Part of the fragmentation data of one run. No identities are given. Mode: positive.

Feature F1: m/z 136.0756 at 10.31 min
mz,intensity
91.055,954
118.066,43
119.050,648
136.076,999

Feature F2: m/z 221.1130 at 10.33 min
mz,intensity
56.051,43
74.061,999
102.056,64
120.066,462
130.050,55
159.077,98
203.103,337
221.114,151

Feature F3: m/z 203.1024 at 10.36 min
mz,intensity
60.045,223
70.066,97
74.061,188
116.071,999
130.050,223
142.087,73
159.077,165
185.093,95
186.077,78
203.103,463

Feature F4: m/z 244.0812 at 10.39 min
mz,intensity
84.045,119
97.029,355
130.050,999
142.050,80
180.066,236
203.053,82
226.072,656
226.120,184
227.104,113
244.081,153

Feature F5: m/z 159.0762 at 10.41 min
mz,intensity
58.066,50
70.066,61
76.929,96
85.077,72
102.056,81
113.072,50
114.056,235
131.082,999
142.051,78
159.077,143

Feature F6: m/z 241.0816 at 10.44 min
mz,intensity
84.045,999
85.066,109
102.056,46
129.066,62
130.050,386
167.083,45
195.077,40
223.072,71
241.083,335

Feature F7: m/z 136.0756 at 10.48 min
mz,intensity
81.034,49
91.055,874
92.059,45
118.066,36
119.050,664
136.076,999

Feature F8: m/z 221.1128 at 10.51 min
mz,intensity
56.051,53
74.061,999
102.056,54
120.066,504
130.050,67
159.077,127
203.103,379
221.113,171

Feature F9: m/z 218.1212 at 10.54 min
mz,intensity
70.066,999
71.069,104
218.122,112

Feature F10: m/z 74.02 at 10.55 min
mz,intensity
56.051,999
56.059,422
56.924,300
57.034,723
57.911,352

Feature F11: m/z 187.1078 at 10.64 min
mz,intensity
70.066,999
88.022,108
116.071,356
187.109,503

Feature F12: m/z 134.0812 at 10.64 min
mz,intensity
56.051,67
74.061,999
88.077,210
134.082,256

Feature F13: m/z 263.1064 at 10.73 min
mz,intensity
70.066,512
104.993,183
130.050,31
132.067,42
166.054,441
199.108,337
245.094,23
263.106,999

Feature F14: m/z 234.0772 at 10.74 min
mz,intensity
112.074,255
144.994,977
174.077,56
234.078,999

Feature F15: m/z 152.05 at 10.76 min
mz,intensity
58.066,148
59.074,211
134.061,32
152.048,999

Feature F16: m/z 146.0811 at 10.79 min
mz,intensity
60.045,109
60.057,68
70.030,117
82.066,622
86.061,466
100.040,159
100.077,411
128.071,343
128.082,151
146.082,999

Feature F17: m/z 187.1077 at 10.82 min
mz,intensity
70.066,999
82.066,126
83.086,89
88.022,492
114.056,522
116.071,615
124.076,107
128.071,67
141.103,91
187.108,598

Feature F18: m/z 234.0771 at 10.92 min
mz,intensity
112.074,238
144.994,924
174.077,194
234.078,999

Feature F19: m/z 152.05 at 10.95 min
mz,intensity
54.073,12
58.066,152
59.074,149
134.061,61
152.048,999

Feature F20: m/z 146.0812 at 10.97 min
mz,intensity
55.055,69
60.057,129
82.066,637
86.061,907
100.040,39
100.076,461
128.071,325
128.082,215
146.082,999

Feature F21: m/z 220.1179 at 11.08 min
mz,intensity
87.045,43
98.061,158
104.108,79
116.071,999
220.118,232

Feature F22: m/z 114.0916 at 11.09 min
mz,intensity
56.051,25
68.050,182
69.071,34
70.066,21
73.040,41
79.055,52
86.061,105
95.061,33
96.082,41
114.092,999

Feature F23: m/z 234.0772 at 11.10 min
mz,intensity
112.074,237
144.994,886
174.077,451
175.081,54
234.078,999

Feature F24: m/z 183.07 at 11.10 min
mz,intensity
60.954,181
100.051,229
110.126,161
112.037,252
123.045,171
136.076,999
137.060,180
152.080,167
165.055,375
165.906,178

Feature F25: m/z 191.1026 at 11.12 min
mz,intensity
74.061,123
102.056,81
120.066,999
130.050,146
132.066,129
145.098,63
149.024,137
173.093,172
191.103,181

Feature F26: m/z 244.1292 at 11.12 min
mz,intensity
70.066,891
116.071,351
127.087,775
134.019,383
155.082,705
187.109,281
203.053,174
226.120,995
227.104,999
244.132,450

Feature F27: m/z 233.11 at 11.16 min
mz,intensity
112.074,115
132.066,56
144.994,462
174.077,999
175.080,42
233.114,233

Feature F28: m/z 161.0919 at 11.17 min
mz,intensity
54.954,54
69.927,58
86.061,999
90.056,462
98.061,256
114.056,94
144.066,273
161.093,502

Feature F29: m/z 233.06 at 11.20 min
mz,intensity
112.074,108
144.994,427
174.077,999
233.064,720

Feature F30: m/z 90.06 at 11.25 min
mz,intensity
53.077,151
72.046,259
72.082,999

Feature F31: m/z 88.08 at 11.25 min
mz,intensity
70.066,305
72.045,45
72.082,139
88.077,999

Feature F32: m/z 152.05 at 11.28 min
mz,intensity
58.066,177
59.074,183
73.911,16
134.061,27
152.048,999

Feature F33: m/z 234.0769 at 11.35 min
mz,intensity
112.074,251
144.993,942
174.077,148
234.078,999

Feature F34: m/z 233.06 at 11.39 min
mz,intensity
112.074,194
144.994,736
174.077,329
233.064,999

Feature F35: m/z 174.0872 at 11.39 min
mz,intensity
60.057,72
70.066,777
71.050,110
114.056,999
174.088,482

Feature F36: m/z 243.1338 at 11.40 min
mz,intensity
84.045,629
86.097,868
129.066,73
132.102,999
141.066,77
197.129,995
221.046,74
226.120,100
227.104,129
243.135,336

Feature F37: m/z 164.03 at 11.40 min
mz,intensity
62.983,445
105.034,98
119.020,142
120.004,999
142.036,493
160.046,69
164.030,714

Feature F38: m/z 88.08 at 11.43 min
mz,intensity
70.066,298
72.045,51
72.082,127
88.077,999

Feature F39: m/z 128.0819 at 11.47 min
mz,intensity
81.046,42
82.066,28
83.061,358
86.061,596
111.056,120
128.082,999

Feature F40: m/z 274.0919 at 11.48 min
mz,intensity
97.029,534
127.087,150
130.051,999
142.050,218
155.082,164
226.072,360
234.078,125
238.072,896
256.083,543
274.093,269

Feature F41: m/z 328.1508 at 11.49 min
mz,intensity
98.985,73
114.056,105
183.114,31
185.093,35
196.073,171
210.125,39
227.103,638
228.107,39
282.146,36
328.151,999

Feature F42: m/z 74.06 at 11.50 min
mz,intensity
56.051,999
57.035,363
74.061,836

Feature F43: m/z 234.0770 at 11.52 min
mz,intensity
112.074,239
144.994,963
174.077,51
234.078,999

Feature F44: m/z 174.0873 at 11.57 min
mz,intensity
60.057,72
70.066,627
71.050,125
112.088,40
114.056,999
116.071,44
174.088,490

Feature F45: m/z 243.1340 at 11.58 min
mz,intensity
84.045,473
86.097,577
129.066,173
130.939,61
132.103,690
197.129,999
198.133,65
225.089,128
243.136,224

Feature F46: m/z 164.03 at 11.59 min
mz,intensity
62.983,424
105.034,46
119.019,197
120.004,999
142.036,533
160.046,101
164.030,710

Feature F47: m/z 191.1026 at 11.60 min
mz,intensity
62.061,999
84.045,197
128.071,306
130.050,185
149.023,50
173.093,195
174.077,557
191.103,271

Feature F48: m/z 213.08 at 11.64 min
mz,intensity
84.043,139
88.077,78
90.092,50
152.032,956
153.017,48
168.064,107
195.075,999
196.059,125
196.078,50

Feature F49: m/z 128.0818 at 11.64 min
mz,intensity
82.066,73
83.061,97
84.045,61
86.061,601
100.077,42
110.060,34
111.056,137
128.082,999

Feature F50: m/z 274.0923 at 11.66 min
mz,intensity
97.029,488
127.039,86
130.051,999
142.050,199
192.067,110
226.072,271
234.078,74
238.072,820
256.083,460
274.092,236

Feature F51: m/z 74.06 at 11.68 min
mz,intensity
56.051,999
57.035,300
74.061,784

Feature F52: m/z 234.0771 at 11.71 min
mz,intensity
112.074,261
144.994,999
217.057,74
234.078,978

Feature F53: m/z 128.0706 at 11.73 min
mz,intensity
69.035,56
82.066,157
83.061,106
84.045,298
86.061,999
100.076,114
110.061,64
111.056,209
128.071,528

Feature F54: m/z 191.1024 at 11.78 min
mz,intensity
62.061,999
84.045,223
128.071,336
130.050,213
173.093,165
174.077,596
191.103,238

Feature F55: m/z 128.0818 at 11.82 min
mz,intensity
69.035,26
84.045,28
86.061,591
111.056,113
128.082,999

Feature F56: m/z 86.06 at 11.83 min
mz,intensity
53.003,53
68.051,51
69.035,999
86.061,364

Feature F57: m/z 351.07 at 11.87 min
mz,intensity
60.057,22
99.024,25
121.881,23
129.103,26
143.182,23
248.140,331
266.151,443
351.070,999

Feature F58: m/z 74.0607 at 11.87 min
mz,intensity
56.051,999
57.035,76
74.061,414

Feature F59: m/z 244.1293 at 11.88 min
mz,intensity
70.066,956
130.051,90
147.077,809
160.029,42
227.104,113
244.130,999

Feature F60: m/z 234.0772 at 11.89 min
mz,intensity
112.074,249
144.994,957
234.078,999

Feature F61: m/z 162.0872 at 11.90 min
mz,intensity
85.029,60
102.056,22
103.040,121
105.034,75
113.072,19
116.083,222
120.066,191
143.082,29
145.061,64
162.088,999

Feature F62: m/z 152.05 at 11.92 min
mz,intensity
58.066,149
59.074,200
61.992,13
69.990,9
152.048,999

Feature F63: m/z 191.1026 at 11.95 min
mz,intensity
62.061,999
84.045,192
128.071,341
130.050,210
149.024,86
173.093,139
174.077,534
191.103,245

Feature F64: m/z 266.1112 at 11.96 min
mz,intensity
151.049,80
152.033,34
169.059,291
180.027,32
211.917,16
266.112,999

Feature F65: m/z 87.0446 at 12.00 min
mz,intensity
53.003,47
68.051,46
69.035,872
70.038,83
87.045,999

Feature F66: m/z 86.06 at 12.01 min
mz,intensity
53.003,46
68.051,53
69.035,999
86.061,286

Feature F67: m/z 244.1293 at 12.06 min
mz,intensity
70.066,846
130.051,104
147.077,723
160.029,135
178.040,67
227.104,131
244.130,999

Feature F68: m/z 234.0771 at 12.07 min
mz,intensity
74.061,120
112.074,254
133.061,129
144.994,999
234.078,998

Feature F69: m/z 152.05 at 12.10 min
mz,intensity
56.061,10
58.066,137
59.074,213
65.957,10
152.048,999

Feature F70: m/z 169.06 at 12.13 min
mz,intensity
95.061,234
124.088,135
151.048,999
152.033,457
152.071,61
169.059,441

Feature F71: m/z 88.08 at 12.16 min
mz,intensity
70.038,67
70.066,300
72.045,49
72.082,76
88.077,999

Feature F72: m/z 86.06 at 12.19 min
mz,intensity
53.003,53
68.051,53
69.035,999
86.061,546

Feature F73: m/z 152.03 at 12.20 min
mz,intensity
58.066,732
59.074,999
124.038,95

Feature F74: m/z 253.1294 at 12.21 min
mz,intensity
70.066,91
98.985,275
104.108,160
110.072,886
116.072,154
138.067,95
156.077,419
235.120,999
236.123,82
253.129,410

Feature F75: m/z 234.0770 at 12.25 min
mz,intensity
112.074,261
144.994,991
234.078,999

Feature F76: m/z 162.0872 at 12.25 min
mz,intensity
60.045,207
85.029,99
102.056,67
103.040,100
113.072,108
116.082,202
120.066,217
143.082,122
145.061,73
162.088,999

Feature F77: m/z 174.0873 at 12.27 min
mz,intensity
60.057,72
70.066,573
71.050,108
114.056,999
158.082,50
174.088,444

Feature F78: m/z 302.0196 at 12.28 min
mz,intensity
70.066,198
72.938,165
90.948,183
112.100,999
114.936,171
174.009,183
229.999,176
243.007,178
261.018,130
302.021,893

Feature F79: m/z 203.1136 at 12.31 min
mz,intensity
60.057,27
70.066,491
115.087,43
116.071,71
144.066,220
157.050,43
158.093,96
175.120,258
186.088,92
203.116,999

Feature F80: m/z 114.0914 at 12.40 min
mz,intensity
68.051,120
69.034,12
69.071,42
72.938,14
79.055,57
86.061,11
95.061,33
96.065,12
96.082,45
114.092,999

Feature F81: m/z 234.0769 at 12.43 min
mz,intensity
112.074,235
144.994,958
234.078,999

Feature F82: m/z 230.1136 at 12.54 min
mz,intensity
70.066,999
72.082,121
84.045,80
118.087,132
133.061,97
183.114,137
213.088,138
230.115,265

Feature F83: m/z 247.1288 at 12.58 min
mz,intensity
86.097,999
118.087,82
183.114,198
229.119,253
247.129,249

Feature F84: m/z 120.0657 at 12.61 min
mz,intensity
56.051,42
57.035,104
74.061,266
85.029,192
102.056,46
103.040,999
120.066,242

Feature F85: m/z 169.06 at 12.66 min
mz,intensity
124.088,202
126.103,46
151.048,999
152.032,538
152.072,163
169.059,210

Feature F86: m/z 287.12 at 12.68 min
mz,intensity
155.043,101
168.065,61
186.077,999
197.093,60
198.073,64

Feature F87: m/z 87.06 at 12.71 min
mz,intensity
69.035,82
70.030,999
70.066,220
87.056,332

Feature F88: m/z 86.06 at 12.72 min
mz,intensity
53.003,36
69.035,355
69.071,44
70.030,700
86.061,999

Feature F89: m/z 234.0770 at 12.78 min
mz,intensity
112.074,220
118.062,66
144.994,899
234.078,999

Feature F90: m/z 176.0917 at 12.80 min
mz,intensity
87.045,501
90.056,181
98.061,461
116.071,659
140.071,303
149.024,41
159.015,60
159.999,137
176.092,999

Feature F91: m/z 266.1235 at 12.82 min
mz,intensity
182.082,61
230.103,147
248.114,999
249.117,50
266.125,269

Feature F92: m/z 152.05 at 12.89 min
mz,intensity
54.042,14
58.066,132
59.074,196
66.082,15
77.002,15
89.060,17
99.891,19
152.048,999

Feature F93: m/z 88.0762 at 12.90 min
mz,intensity
70.030,65
70.066,252
72.045,44
72.082,48
88.077,999

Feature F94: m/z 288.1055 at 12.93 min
mz,intensity
116.144,24
126.053,56
141.160,27
143.033,180
168.064,404
252.085,144
262.756,27
270.096,43
288.107,999

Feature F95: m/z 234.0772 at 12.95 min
mz,intensity
112.074,251
144.994,943
234.078,999

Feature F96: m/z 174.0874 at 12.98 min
mz,intensity
60.057,80
70.066,651
71.050,104
88.077,46
98.985,60
114.056,999
174.088,500

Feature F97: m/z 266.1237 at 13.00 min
mz,intensity
182.082,47
230.103,144
248.114,999
249.117,56
266.124,245

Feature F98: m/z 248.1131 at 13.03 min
mz,intensity
86.061,75
86.098,81
98.061,105
104.071,43
116.071,66
182.082,97
194.081,36
212.092,39
230.103,270
248.114,999

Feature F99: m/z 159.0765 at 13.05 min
mz,intensity
70.066,999
113.072,950
114.056,191
115.088,121
159.077,445

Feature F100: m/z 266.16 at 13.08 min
mz,intensity
230.103,110
248.114,999
249.117,71
266.161,423

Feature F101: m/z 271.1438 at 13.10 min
mz,intensity
60.057,102
212.096,999
213.099,40
271.143,118

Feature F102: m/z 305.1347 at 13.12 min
mz,intensity
186.077,999
211.108,180
219.176,98
269.114,299
305.136,924

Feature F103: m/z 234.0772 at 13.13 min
mz,intensity
112.074,267
144.994,854
234.078,999

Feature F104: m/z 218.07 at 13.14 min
mz,intensity
154.051,57
155.071,28
173.082,46
182.046,129
200.056,613
201.059,52
218.067,999

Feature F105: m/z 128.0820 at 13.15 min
mz,intensity
86.061,621
111.056,135
128.082,999

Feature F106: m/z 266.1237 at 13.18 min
mz,intensity
98.061,44
104.108,41
182.082,54
230.103,130
248.114,999
249.117,66
266.125,223

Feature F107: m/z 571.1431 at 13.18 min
mz,intensity
61.006,25
292.861,30
321.031,34
365.101,61
527.153,171
571.144,999

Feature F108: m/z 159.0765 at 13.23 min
mz,intensity
70.066,999
113.072,882
114.056,242
115.087,115
159.077,499

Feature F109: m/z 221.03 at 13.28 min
mz,intensity
87.978,147
105.004,83
117.988,351
160.994,999
221.026,76

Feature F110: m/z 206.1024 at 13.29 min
mz,intensity
60.045,21
110.061,29
116.053,20
122.061,41
140.071,32
149.024,41
152.071,40
170.082,137
188.092,172
206.103,999

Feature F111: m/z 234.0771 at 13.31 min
mz,intensity
112.074,184
144.994,999
216.088,113
234.077,784

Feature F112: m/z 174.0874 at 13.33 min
mz,intensity
60.057,74
70.066,562
71.050,108
114.056,999
174.088,448

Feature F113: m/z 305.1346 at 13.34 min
mz,intensity
186.077,999
187.080,47
211.109,163
219.175,66
269.114,300
305.135,960

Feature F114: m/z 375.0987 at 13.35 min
mz,intensity
83.023,528
139.012,257
161.053,84
199.045,999
215.075,92
233.085,60

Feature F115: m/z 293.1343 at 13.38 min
mz,intensity
88.040,104
114.056,143
116.072,320
132.066,298
174.077,344
197.093,346
215.104,432
239.104,232
275.125,861
293.135,999

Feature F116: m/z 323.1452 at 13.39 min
mz,intensity
132.066,97
142.087,82
186.077,669
204.088,217
211.109,700
269.114,999
270.118,99
287.125,104
305.135,600
323.146,859

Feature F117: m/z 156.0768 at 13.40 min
mz,intensity
95.061,78
110.072,999
111.056,49
139.087,105
156.077,286

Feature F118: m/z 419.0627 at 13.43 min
mz,intensity
71.087,55
117.988,58
149.024,55
160.994,477
221.027,999
359.032,210
419.064,291

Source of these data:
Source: Flavobacterium_sp
Instrument: Q Exactive
Preparation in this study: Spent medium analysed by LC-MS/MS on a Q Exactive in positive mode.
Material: spent medium
Method: Q Exactive, positive mode, LC-MS/MS
Treatment: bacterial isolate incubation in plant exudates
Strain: URHB0058
Data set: Avena isolates exudates uptake
